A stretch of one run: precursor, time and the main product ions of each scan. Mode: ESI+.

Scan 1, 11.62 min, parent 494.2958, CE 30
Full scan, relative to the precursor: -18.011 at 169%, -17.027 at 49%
(53.4891,100.00)
(60.3115,85.50)
(68.8767,86.87)
(69.3747,80.96)
(158.4749,88.62)
(391.8383,86.13)

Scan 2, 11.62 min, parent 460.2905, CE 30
(69.0545,75.63)
(152.9708,72.27)
(159.0651,100.00)
(243.2475,80.47)
(263.1318,74.80)
(437.8152,69.48)

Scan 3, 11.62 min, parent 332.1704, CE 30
(59.4928,78.52)
(68.1347,72.95)
(119.5407,100.00)
(124.1539,81.30)
(169.0854,96.34)
(226.5397,85.79)
(227.7435,87.84)

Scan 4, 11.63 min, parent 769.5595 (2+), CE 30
(184.0731,100.00)
(490.3280,13.15)
(564.5071,4.53)
(575.5025,4.61)
(585.4885,3.51)
(586.4894,9.93)
(597.4882,10.46)
(710.4830,8.67)
(721.4805,10.34)
(722.4719,4.12)
(758.5710,5.91)
(769.5565,7.64)
(780.5499,12.54)
(781.5498,5.89)

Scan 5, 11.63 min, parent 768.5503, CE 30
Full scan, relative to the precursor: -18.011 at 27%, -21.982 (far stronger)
(86.0964,26.66)
(92.9742,5.26)
(146.9817,100.00)
(184.0730,79.44)
(285.2255,5.61)
(552.7607,5.91)
(563.5037,25.59)
(585.4850,57.96)
(586.4934,8.37)
(627.5265,13.32)
(709.4775,37.96)
(768.5562,21.77)

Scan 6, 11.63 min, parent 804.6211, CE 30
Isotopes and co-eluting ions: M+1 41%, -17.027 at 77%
(184.0733,100.00)
(213.1240,5.25)
(232.1420,5.37)
(746.5727,8.91)

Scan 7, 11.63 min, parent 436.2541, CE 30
(59.5596,36.43)
(66.5717,43.19)
(145.4664,42.31)
(149.0234,100.00)
(236.3476,43.65)
(373.3703,46.12)

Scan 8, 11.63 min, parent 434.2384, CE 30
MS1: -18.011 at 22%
(56.1949,100.00)
(59.2075,81.25)
(62.9438,96.14)
(104.0070,86.87)
(131.0851,84.96)
(229.5404,81.10)
(250.4985,95.70)

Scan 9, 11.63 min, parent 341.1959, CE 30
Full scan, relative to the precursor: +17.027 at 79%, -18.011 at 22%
(51.3741,74.22)
(81.5469,68.31)
(85.1297,82.42)
(86.6554,65.04)
(88.2366,82.23)
(105.1308,100.00)
(117.4683,93.31)
(157.2336,87.01)
(188.8458,75.20)
(236.3131,72.17)

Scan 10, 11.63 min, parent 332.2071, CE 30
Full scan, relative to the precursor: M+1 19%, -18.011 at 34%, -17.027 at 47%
(50.4201,51.32)
(111.2405,44.43)
(154.4760,43.63)
(159.3189,45.12)
(169.0862,100.00)
(180.7173,45.83)
(290.5517,58.98)

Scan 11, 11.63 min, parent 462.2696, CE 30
(88.1116,89.45)
(164.9106,88.92)
(175.9484,80.91)
(196.0747,100.00)

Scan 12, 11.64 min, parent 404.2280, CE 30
(58.9797,66.41)
(88.1117,100.00)
(115.0748,55.66)
(316.9287,55.57)

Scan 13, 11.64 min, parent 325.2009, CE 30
(69.9584,84.38)
(123.0800,100.00)
(279.0531,93.55)
(280.9429,85.60)

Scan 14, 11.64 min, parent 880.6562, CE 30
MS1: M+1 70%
(117.0502,16.78)
(184.0723,100.00)
(189.7817,15.87)
(305.1153,16.37)
(305.9819,21.00)
(472.7824,16.44)
(556.8657,15.92)
(850.6230,15.37)

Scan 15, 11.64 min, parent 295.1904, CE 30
(152.5326,86.28)
(193.4360,91.16)
(220.1378,100.00)

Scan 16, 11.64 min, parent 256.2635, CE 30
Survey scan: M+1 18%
(62.2715,18.90)
(69.3677,19.49)
(104.7776,16.69)
(246.3650,19.19)
(256.2634,100.00)

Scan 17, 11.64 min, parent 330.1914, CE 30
(57.5700,80.42)
(76.9753,75.54)
(95.7253,75.49)
(102.1169,74.95)
(102.5390,70.12)
(107.7477,69.09)
(150.2369,66.89)
(244.3010,100.00)

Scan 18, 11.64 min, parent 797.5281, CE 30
(86.0963,3.72)
(184.0734,100.00)
(185.0766,9.47)

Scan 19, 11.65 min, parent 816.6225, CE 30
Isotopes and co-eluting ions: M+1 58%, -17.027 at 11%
(184.0732,100.00)
(758.5696,7.62)

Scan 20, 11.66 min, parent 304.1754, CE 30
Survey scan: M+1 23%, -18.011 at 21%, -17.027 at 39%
(54.4217,92.09)
(66.1983,86.91)
(95.7986,92.97)
(109.6658,97.66)
(113.4303,97.07)
(202.1962,100.00)

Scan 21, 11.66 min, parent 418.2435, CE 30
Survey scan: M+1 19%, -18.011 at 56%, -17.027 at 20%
(57.2473,57.37)
(59.6238,55.86)
(88.1122,100.00)
(148.3841,47.80)

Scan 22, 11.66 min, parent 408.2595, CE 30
(62.9025,91.89)
(78.9925,84.13)
(99.0440,100.00)
(176.1811,82.08)
(397.6708,88.57)

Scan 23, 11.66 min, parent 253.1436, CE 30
(51.3949,80.37)
(58.4847,92.77)
(68.5956,83.45)
(84.9454,89.31)
(90.1223,100.00)

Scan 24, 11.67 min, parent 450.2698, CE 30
(88.1122,100.00)
(115.0664,60.60)
(160.1523,47.66)
(279.8339,49.61)
(291.0619,46.56)
(292.0439,53.56)
(335.2707,48.32)
(346.2780,51.12)

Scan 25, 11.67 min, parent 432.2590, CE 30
(88.1121,100.00)
(159.0654,31.01)
(188.1699,26.34)
(231.8329,23.56)

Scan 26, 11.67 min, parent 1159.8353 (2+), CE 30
(375.6070,22.75)
(519.9835,22.63)
(575.4982,24.77)
(597.4880,43.90)
(602.1981,20.62)
(721.4833,40.80)
(740.1638,20.85)
(780.5462,100.00)
(781.5564,46.90)

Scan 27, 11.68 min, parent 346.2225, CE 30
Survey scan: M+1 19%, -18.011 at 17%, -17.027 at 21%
(67.8160,88.28)
(88.1122,100.00)
(107.6938,85.60)
(269.0251,85.01)
(294.5003,86.57)

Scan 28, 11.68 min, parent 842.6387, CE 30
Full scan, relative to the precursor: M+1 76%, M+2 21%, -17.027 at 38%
(184.0732,100.00)
(219.8285,4.68)
(238.1054,4.95)
(425.2029,5.21)
(432.0640,4.85)
(490.8385,4.95)
(659.5120,7.41)

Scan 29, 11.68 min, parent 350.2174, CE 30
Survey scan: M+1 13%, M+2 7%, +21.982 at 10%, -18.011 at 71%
(50.9249,79.83)
(67.5594,75.68)
(101.2672,83.20)
(215.1362,79.88)
(309.3127,100.00)

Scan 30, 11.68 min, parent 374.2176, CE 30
(50.2425,63.43)
(75.4569,61.23)
(81.3371,70.17)
(88.1117,100.00)
(108.9439,68.95)
(111.8836,84.08)
(132.2283,60.21)
(250.6870,70.51)

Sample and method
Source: Caenorhabditis elegans
Instrument: Thermo Orbitrap ID-X Tribrid
Run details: genotype: osm-8(dr170) ptr-23(dr180) double mutant; medium: NGM plates with OP50, 51 mM NaCl; method: positive mode lipidomics, C18; time: day 1 adult; material: whole worms (day 1 adults); chromatography: Reversed phase; Thermo Accucore Vanquish C18+ UHPLC (100 x 2.1mm, 1.5um)
Project: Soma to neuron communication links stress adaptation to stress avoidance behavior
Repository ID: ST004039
